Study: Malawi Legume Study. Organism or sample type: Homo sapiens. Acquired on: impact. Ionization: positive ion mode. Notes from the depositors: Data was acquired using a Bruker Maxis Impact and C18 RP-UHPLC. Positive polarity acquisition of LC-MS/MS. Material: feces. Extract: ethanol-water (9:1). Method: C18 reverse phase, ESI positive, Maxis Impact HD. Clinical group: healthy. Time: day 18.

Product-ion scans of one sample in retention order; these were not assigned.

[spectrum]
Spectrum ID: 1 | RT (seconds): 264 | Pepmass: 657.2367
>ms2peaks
89.0655 50
102.0723 41
124.0855 75
133.0897 100
146.0958 21
166.0976 22
168.1093 32
177.1139 40
221.1404 42
254.1383 20

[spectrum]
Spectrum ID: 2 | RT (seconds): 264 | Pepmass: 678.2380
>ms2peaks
80.0615 21
89.0663 81
102.0734 43
124.0855 49
133.0901 100
146.0980 29
155.1012 21
177.1147 53
199.1299 21
221.1395 47

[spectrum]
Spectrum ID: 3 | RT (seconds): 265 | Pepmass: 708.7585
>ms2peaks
89.0652 67
124.0885 32
133.0917 100
146.1011 21
177.1163 39
188.1067 21
199.1266 19
212.1400 18
221.1411 25
309.1949 18

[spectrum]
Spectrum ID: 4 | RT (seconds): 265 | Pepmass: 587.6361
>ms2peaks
80.0615 26
87.0506 31
89.0661 78
102.0734 29
124.0878 43
133.0925 100
146.0983 32
177.1172 40
221.1362 15
343.1648 28

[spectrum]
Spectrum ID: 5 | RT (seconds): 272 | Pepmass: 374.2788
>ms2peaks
159.1217 6
199.1527 6
213.1686 8
239.1820 10
245.1559 7
254.2062 6
337.2550 7
355.2654 100
356.2682 29
374.2810 11

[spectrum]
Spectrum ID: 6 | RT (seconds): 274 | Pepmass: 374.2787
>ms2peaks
159.1209 6
199.1529 5
213.1673 6
239.1817 9
245.1547 8
254.2056 5
337.2545 7
355.2654 100
356.2679 27
374.2788 10

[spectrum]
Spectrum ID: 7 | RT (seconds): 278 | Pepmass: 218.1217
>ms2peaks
105.0423 9
130.0689 100
131.0803 8
139.0064 8
159.0404 7
173.0888 9
178.0912 9
195.0518 9
197.1008 11
218.1209 20

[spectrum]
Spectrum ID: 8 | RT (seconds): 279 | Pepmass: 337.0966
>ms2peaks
114.0997 74
140.0516 100
180.1070 76
187.9950 64
189.1236 69
240.0553 64
304.0862 74
316.6595 71
327.0588 71
335.1534 76

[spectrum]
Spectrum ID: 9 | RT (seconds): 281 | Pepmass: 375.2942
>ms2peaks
135.1237 10
161.1392 10
177.1678 9
195.1439 14
215.1896 10
339.2767 9
355.2721 9
357.2794 100
358.2845 33
373.2769 19

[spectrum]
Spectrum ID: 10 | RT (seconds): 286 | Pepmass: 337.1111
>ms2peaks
107.0942 5
115.9720 5
117.0070 5
206.9316 5
268.9231 6
314.1269 5
315.0829 10
316.8991 5
331.2226 11
337.1070 100

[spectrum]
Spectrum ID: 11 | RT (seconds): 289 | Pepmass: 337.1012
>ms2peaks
173.0247 9
187.1514 8
207.0902 7
230.1428 9
274.9154 9
295.1003 8
313.6925 8
326.0796 9
331.2151 10
337.1053 100

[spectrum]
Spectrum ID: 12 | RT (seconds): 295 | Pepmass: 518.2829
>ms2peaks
359.0347 17
413.2386 53
414.2467 18
431.2539 74
449.2571 62
450.2683 22
467.2720 48
495.2608 100
496.2674 19
513.2647 18

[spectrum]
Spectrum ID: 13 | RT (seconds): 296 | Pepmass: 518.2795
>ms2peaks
343.2242 10
395.2252 10
413.2365 22
414.2437 11
431.2449 11
447.2390 11
449.2563 38
465.2717 10
495.2667 100
496.2698 9

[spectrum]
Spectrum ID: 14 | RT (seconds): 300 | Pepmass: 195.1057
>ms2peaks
95.0641 20
135.0513 39
148.0833 16
149.0650 24
153.0245 13
167.0765 100
168.0770 38
170.8999 17
190.9944 17
195.1021 51

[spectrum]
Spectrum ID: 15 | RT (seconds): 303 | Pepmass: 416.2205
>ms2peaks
119.0914 100
120.0932 28
133.0681 10
135.0819 14
160.9991 8
198.9912 8
228.9330 7
235.0760 7
379.1750 7
381.3191 7

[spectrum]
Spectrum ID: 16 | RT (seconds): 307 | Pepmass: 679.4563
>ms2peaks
133.0972 8
183.9765 8
197.1122 7
314.0284 7
316.9731 7
454.9219 8
464.4059 8
538.5345 9
578.9915 9
679.4607 100

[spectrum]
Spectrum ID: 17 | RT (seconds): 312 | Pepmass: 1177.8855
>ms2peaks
357.2809 100
358.2839 21
359.2850 4
375.2913 8
785.5909 26
786.5923 15
787.6048 5

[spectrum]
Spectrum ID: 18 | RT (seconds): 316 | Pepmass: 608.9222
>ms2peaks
357.2811 100
358.2859 25
395.2270 22
413.2356 32
431.2497 64
449.2591 65
450.2664 14
467.2699 30
599.4126 14
608.9221 79

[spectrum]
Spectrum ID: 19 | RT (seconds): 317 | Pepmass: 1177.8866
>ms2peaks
243.2178 5
339.2680 9
357.2814 100
358.2229 4
358.2838 31
359.2870 4
375.2930 14
785.5933 58
786.5938 24
787.6176 4

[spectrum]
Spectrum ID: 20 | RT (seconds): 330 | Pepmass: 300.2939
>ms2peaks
87.0737 3
212.2155 3
252.2725 8
254.2909 3
264.2686 7
265.2519 4
282.2259 3
282.2805 100
283.2852 15
284.2946 10

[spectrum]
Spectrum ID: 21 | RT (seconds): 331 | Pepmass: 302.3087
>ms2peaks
81.0752 11
84.9689 10
97.1076 8
211.2098 11
264.2706 12
282.2817 100
283.2818 41
284.3001 30
285.2414 9
302.3076 77

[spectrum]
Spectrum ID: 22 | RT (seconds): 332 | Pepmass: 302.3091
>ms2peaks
83.0943 13
95.0931 13
109.1078 7
252.2720 11
262.9503 8
282.2808 100
283.2874 30
284.2991 45
300.2601 8
302.3063 92

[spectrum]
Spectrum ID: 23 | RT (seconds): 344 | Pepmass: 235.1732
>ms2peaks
109.1071 6
115.0609 8
165.0230 8
172.9673 8
177.0235 8
197.0163 8
204.9113 6
219.1149 7
230.0014 11
235.1753 100

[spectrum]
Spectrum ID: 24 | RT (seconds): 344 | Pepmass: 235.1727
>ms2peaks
136.9369 7
165.0125 8
173.0151 10
179.1131 6
190.9732 7
194.9263 7
196.0000 6
206.9860 6
213.0136 16
235.1723 100

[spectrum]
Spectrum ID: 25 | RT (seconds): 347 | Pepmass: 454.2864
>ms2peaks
216.0703 6
282.2810 7
311.2600 6
313.2766 100
314.2797 31
315.2792 3
436.2950 4
454.2930 10

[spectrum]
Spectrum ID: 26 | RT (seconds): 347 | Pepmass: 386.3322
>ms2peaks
85.0102 77
131.0916 100
167.1442 81
243.2221 77
283.2507 84
327.1932 97
343.2072 77
368.9471 97
377.9307 84
383.8635 87

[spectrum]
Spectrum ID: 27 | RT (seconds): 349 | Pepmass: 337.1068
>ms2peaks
176.0269 11
236.2389 10
241.1015 9
261.0770 8
266.8046 9
272.0808 10
277.0032 11
300.9417 13
303.2095 8
337.1069 100

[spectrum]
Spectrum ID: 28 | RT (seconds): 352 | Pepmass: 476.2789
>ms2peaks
136.9379 9
195.0096 9
219.1430 6
228.9807 6
313.2768 13
339.2963 11
433.2368 45
434.2272 12
459.3758 7
476.2802 100

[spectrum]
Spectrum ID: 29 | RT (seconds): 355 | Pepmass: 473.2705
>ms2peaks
136.9352 17
146.0060 20
195.0055 33
313.2785 38
415.2254 23
433.1908 17
433.2355 100
434.2360 21
455.2768 15
467.2116 14

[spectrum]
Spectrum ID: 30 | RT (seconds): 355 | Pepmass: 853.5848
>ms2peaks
205.1063 8
399.9977 10
446.2755 8
467.2083 8
499.6664 9
609.3533 8
611.5918 9
717.3869 9
731.0560 8
853.5743 100

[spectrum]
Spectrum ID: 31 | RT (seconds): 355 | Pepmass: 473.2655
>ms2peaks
120.9743 11
143.1496 11
154.9432 23
309.9230 13
313.2856 37
330.0882 12
386.0657 16
426.8598 12
433.2348 100
452.5161 15

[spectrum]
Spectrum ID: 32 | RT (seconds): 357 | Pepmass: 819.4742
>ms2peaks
184.0760 38
221.0693 8
344.0869 8
361.0270 8
421.2326 100
422.2410 24
481.1296 8
497.6711 10
724.8458 9
816.6973 13

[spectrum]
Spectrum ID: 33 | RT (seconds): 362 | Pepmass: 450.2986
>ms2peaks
123.1245 17
216.0686 22
278.2906 50
296.2905 17
313.2436 25
313.2772 100
410.3356 16
432.2922 16
436.2883 25
450.3052 69

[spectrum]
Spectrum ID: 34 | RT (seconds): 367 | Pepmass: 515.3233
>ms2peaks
83.0930 5
97.0368 7
104.1108 7
140.0695 7
149.1441 5
327.2877 6
429.2172 6
459.2480 26
484.1652 7
515.3182 100

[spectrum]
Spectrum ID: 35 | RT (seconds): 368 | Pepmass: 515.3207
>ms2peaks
104.1139 9
146.9853 7
279.1277 5
313.2801 7
341.3170 6
431.2177 6
455.3512 5
459.2541 18
512.7891 4
515.3219 100

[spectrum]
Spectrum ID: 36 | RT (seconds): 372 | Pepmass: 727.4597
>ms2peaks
231.0345 7
363.3051 8
528.1990 7
556.8546 7
583.6360 7
641.3750 7
642.3556 9
723.1217 7
724.1215 7
727.4591 100

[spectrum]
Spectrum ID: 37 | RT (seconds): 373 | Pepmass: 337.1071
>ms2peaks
84.9675 9
104.1150 9
129.0052 9
163.0095 8
203.1118 7
217.9792 9
266.0446 10
293.0800 8
303.9958 8
337.1090 100

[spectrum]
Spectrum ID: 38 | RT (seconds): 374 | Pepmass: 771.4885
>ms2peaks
199.1041 5
369.0420 5
391.1935 5
484.6651 5
495.4142 4
538.3561 8
542.6217 5
685.3742 7
768.2444 4
771.4843 100

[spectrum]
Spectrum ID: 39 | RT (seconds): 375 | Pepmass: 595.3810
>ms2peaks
113.0131 3
168.1162 3
259.1220 3
509.1433 3
509.2824 10
517.0386 3
527.7263 3
591.0768 3
593.8337 3
595.3817 100

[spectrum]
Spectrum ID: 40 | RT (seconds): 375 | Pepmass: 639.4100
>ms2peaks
199.0974 4
271.1431 2
272.1582 3
303.1462 2
322.1633 2
464.0525 3
553.2958 5
567.3214 3
569.4692 2
639.4066 100

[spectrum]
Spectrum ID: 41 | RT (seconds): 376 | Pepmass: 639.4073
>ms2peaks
186.0866 2
200.1074 1
222.0958 1
231.9350 1
271.1569 2
337.1048 2
553.3020 3
599.6073 1
637.4868 1
639.4070 100

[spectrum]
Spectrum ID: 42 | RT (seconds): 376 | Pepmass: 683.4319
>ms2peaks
156.0787 4
200.1092 4
321.3287 5
394.6759 4
557.2866 7
589.9756 4
598.2792 5
654.1639 6
660.9808 4
683.4339 100

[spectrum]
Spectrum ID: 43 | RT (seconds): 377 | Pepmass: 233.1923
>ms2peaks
131.0093 9
149.0265 9
173.1019 8
177.1300 7
187.1188 7
198.1317 16
210.9587 7
211.2143 7
217.1645 33
233.1947 100

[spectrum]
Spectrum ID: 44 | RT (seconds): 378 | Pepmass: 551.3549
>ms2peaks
159.0930 2
184.1137 2
228.9760 2
319.7608 2
359.2162 2
398.2712 2
470.5702 2
510.8186 2
548.2885 2
551.3574 100

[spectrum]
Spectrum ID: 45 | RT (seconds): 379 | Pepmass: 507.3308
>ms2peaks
121.1015 4
142.0296 5
171.0688 10
220.9996 4
303.2041 3
306.0559 4
369.3487 4
501.7179 4
505.2809 4
507.3292 100

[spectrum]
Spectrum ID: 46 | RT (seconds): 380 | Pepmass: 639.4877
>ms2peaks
321.2131 24
339.2215 100
340.2263 23
341.2271 7
357.1829 6
357.2323 94
358.2389 19
375.2432 40
376.2448 7
639.4878 91

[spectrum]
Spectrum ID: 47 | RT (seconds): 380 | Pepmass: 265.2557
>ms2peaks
81.0789 7
83.0957 7
97.1093 11
111.0890 8
121.1065 9
137.1377 9
165.1689 7
191.1824 10
247.2430 23
265.2563 100

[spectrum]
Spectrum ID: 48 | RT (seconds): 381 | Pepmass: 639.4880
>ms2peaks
321.2055 19
339.2226 100
340.2261 22
341.2253 5
343.2271 5
345.2419 6
357.2315 94
358.2372 19
375.2438 46
639.4858 94

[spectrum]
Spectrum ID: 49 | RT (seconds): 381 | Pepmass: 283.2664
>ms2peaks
85.1097 31
109.1074 36
121.1079 38
135.1213 27
139.1164 35
149.1372 50
153.1324 34
209.1937 36
247.2460 92
265.2541 100

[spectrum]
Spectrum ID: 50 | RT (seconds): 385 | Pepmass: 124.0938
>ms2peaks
84.9664 15
87.9550 6
90.9504 5
107.0717 5
124.0930 100

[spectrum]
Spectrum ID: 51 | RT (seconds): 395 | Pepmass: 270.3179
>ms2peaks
85.1078 11
99.0324 6
137.0952 5
145.0900 5
200.1211 7
204.9444 6
247.9620 7
251.0223 4
267.9546 7
270.3193 100

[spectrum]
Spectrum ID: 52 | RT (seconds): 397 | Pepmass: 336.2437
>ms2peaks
109.1070 20
112.0344 19
223.0515 22
224.0575 20
224.1420 47
243.1679 20
299.1944 32
299.2581 25
317.2037 40
336.2418 100

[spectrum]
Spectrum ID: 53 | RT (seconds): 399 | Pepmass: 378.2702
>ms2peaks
79.0592 37
83.0929 40
109.1069 34
257.2259 38
267.1110 40
296.0191 36
331.2121 45
353.6902 49
376.3082 56
378.2709 100

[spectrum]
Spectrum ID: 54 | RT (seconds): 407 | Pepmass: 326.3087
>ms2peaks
95.0140 9
124.1248 8
146.0486 8
152.0801 8
203.8203 8
265.2639 8
288.3596 12
308.2992 14
317.1604 8
326.3069 100

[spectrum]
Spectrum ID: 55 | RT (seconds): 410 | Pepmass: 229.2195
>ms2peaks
85.1089 16
95.0946 6
97.1072 8
103.0828 16
111.0867 11
117.0964 8
148.0918 6
160.9525 7
171.0047 7
229.2183 100

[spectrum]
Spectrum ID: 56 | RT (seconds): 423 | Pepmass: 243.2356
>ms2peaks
81.0770 6
85.1074 13
89.0701 10
95.0913 12
139.1132 10
186.9969 7
205.1842 7
207.1277 11
241.2273 6
243.2337 100

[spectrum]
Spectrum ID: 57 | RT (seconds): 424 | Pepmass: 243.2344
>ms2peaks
79.0610 41
81.0775 35
85.1074 38
97.1063 100
115.0618 36
115.0825 44
117.0975 42
125.0993 62
153.1443 59
154.1379 38

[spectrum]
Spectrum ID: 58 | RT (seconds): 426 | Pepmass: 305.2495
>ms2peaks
81.0776 27
121.1076 22
151.1531 22
153.0948 18
167.1133 17
231.1882 15
235.1753 27
269.2300 17
287.2411 42
305.2507 100

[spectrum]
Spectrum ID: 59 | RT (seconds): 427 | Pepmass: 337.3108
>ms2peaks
118.0760 45
169.0405 27
189.0544 33
201.1535 27
267.0718 37
268.8626 36
293.8306 26
319.1684 38
321.3311 32
337.3107 100

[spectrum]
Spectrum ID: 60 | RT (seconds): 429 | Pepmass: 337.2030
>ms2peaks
122.0627 47
174.9865 53
219.1355 56
222.8919 62
263.0965 62
265.0772 47
269.0818 56
293.2579 51
326.9043 84
337.2026 100

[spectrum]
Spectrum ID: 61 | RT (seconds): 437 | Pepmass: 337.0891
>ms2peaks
80.9554 100
101.0740 73
142.0279 65
161.0233 57
176.0335 92
184.0759 57
203.0924 84
222.2122 54
335.1753 70
335.3183 76

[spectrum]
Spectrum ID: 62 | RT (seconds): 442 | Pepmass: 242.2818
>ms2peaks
113.0710 83
115.9704 83
130.9735 79
151.9431 71
177.9332 100

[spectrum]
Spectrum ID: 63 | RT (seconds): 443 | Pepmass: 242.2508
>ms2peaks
85.0361 6
85.1097 11
119.0050 4
148.0938 5
207.1066 5
217.9996 4
223.0189 4
223.0497 5
224.2418 5
242.2505 100

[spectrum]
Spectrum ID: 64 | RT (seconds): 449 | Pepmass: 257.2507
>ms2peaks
83.0915 10
85.1102 10
89.0671 10
115.0887 6
117.0991 13
126.0985 5
135.1195 5
173.1501 5
187.1689 5
257.2505 100

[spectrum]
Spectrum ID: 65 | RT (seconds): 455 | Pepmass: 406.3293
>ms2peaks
90.9839 7
120.0848 7
132.0187 6
133.9987 6
205.9614 8
266.1731 6
357.2297 7
360.3287 7
380.2462 7
406.3278 100

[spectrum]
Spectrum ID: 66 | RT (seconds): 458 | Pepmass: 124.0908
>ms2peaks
83.0714 5
115.9680 4
119.9616 4
124.0911 100

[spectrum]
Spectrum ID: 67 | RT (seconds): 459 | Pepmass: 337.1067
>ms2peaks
111.0430 10
114.0792 12
181.0649 8
196.8736 8
200.2017 8
203.0312 10
257.0244 9
269.8650 8
334.9933 7
337.1069 100

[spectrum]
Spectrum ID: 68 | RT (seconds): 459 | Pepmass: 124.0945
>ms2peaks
83.0665 15
115.9688 7
124.0934 100

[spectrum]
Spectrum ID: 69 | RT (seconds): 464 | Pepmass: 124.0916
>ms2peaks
83.0664 7
124.0919 100

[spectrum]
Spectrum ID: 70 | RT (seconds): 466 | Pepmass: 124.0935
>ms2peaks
84.0519 4
92.9117 5
97.0768 5
124.0927 100

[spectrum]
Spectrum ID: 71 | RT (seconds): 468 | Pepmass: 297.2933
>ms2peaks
117.0043 3
158.1055 4
167.1473 3
184.8913 6
214.8919 5
256.2096 4
256.2657 100
257.2672 22
258.2684 4

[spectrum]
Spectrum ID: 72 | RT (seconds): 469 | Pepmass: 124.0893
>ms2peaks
84.0622 6
124.0907 100

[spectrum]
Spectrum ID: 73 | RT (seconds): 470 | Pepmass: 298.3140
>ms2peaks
116.1102 5
130.1220 3
184.8934 7
227.8418 3
256.2648 12
257.2673 4
261.0840 3
264.1298 3
279.2377 3
298.3127 100

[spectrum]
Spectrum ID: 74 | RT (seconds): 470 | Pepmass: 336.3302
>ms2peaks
100.0834 67
109.0842 52
139.0886 100
140.0976 63
166.1276 65
198.9980 87
213.0200 52
214.8732 89
237.2228 96
299.9151 61

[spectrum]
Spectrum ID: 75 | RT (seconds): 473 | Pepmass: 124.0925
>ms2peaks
83.0660 4
84.0538 6
115.9691 4
124.0910 100

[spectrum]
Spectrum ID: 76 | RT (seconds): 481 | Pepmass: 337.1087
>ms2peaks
122.0949 11
138.1414 8
171.0764 6
310.1347 6
317.2926 18
321.3172 11
335.1823 10
335.3135 12
337.1075 100

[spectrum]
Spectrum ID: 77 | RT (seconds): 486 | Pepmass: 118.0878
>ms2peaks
76.9411 62
94.9525 100

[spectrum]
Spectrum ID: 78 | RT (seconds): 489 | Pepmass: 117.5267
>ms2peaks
94.9497 100
103.0695 61

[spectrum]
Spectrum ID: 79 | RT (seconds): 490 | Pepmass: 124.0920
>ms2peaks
83.0659 6
84.0548 3
124.0929 100

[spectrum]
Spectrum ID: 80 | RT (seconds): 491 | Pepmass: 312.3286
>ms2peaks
129.9495 8
149.0639 12
212.2132 10
243.8508 5
245.1185 6
308.9321 8
312.3292 100

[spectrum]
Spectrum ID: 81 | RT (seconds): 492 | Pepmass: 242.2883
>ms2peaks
85.1091 6
116.9770 9
184.8910 19
202.9028 6
231.9093 5
242.2878 100

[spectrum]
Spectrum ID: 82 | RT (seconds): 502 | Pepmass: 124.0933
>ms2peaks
83.0671 2
116.9753 3
124.0923 100

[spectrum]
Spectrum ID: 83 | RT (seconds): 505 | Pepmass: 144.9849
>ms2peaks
86.0422 6
94.9691 6
103.0553 12
121.9446 5
121.9703 100
123.9735 9
131.9639 7

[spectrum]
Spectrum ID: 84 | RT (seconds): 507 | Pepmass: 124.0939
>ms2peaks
102.9643 1
116.9793 2
119.9680 1
124.0927 100

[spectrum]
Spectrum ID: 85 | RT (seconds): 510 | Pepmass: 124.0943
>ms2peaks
84.0627 2
93.8558 2
101.9555 1
112.9630 1
115.9718 2
124.0930 100

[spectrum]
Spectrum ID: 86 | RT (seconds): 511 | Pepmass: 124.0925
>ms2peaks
83.0662 1
107.0656 1
116.9824 1
124.0925 100

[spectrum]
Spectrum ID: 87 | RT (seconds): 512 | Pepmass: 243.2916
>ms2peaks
106.9547 14
120.0488 18
135.9946 14
161.0162 18
177.0204 15
184.8915 49
192.0900 34
201.9820 23
211.9983 23
243.2889 100

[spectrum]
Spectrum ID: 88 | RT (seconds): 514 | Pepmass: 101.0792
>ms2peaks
78.9348 4
82.0721 5
89.0083 16
98.0166 9
101.0765 100

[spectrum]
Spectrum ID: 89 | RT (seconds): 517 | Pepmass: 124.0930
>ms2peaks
83.0667 1
97.0826 1
107.0715 1
115.9693 1
124.0926 100

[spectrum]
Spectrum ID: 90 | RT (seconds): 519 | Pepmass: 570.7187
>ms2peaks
147.0091 14
184.8917 25
242.8496 22
247.8323 13
336.9335 14
353.8207 13
482.3899 15
505.0044 14
568.5651 37
570.7205 100

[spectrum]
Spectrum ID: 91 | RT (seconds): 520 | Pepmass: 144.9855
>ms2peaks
85.0458 4
116.9782 4
121.9710 100
131.9667 11
144.9855 22

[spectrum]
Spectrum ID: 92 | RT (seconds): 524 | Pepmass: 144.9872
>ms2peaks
121.9503 5
121.9713 100
131.9677 10
144.9845 17

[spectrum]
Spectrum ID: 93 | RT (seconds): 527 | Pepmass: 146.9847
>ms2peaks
121.9724 9
122.9687 3
123.9693 100
124.9779 4
133.9659 10
146.9875 24

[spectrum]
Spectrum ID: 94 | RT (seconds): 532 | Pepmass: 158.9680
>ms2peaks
90.9840 100
104.9459 5
133.9619 7
135.9532 7
135.9776 7

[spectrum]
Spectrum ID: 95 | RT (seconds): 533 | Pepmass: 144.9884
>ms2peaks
121.9718 100
131.9674 12
144.9872 32

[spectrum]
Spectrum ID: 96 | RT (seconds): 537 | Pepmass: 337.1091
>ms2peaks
82.9502 4
183.0681 7
184.8978 7
200.9557 5
210.0108 6
214.8816 6
281.1484 7
321.3241 5
335.1747 6
337.1081 100

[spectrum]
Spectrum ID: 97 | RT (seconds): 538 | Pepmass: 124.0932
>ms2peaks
81.0767 1
83.0671 4
115.9603 1
116.9804 1
124.0928 100

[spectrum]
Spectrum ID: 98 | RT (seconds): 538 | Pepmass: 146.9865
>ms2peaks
105.9604 3
121.9697 7
122.9742 3
123.9702 100
133.9645 17
146.9847 38

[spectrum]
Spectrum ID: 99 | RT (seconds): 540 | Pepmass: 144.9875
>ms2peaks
117.9839 5
121.9718 100
123.9661 4
131.9659 13
144.9862 50

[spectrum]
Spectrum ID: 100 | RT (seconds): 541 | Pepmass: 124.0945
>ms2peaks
83.0676 2
102.9619 1
107.0662 1
116.9767 1
124.0933 100
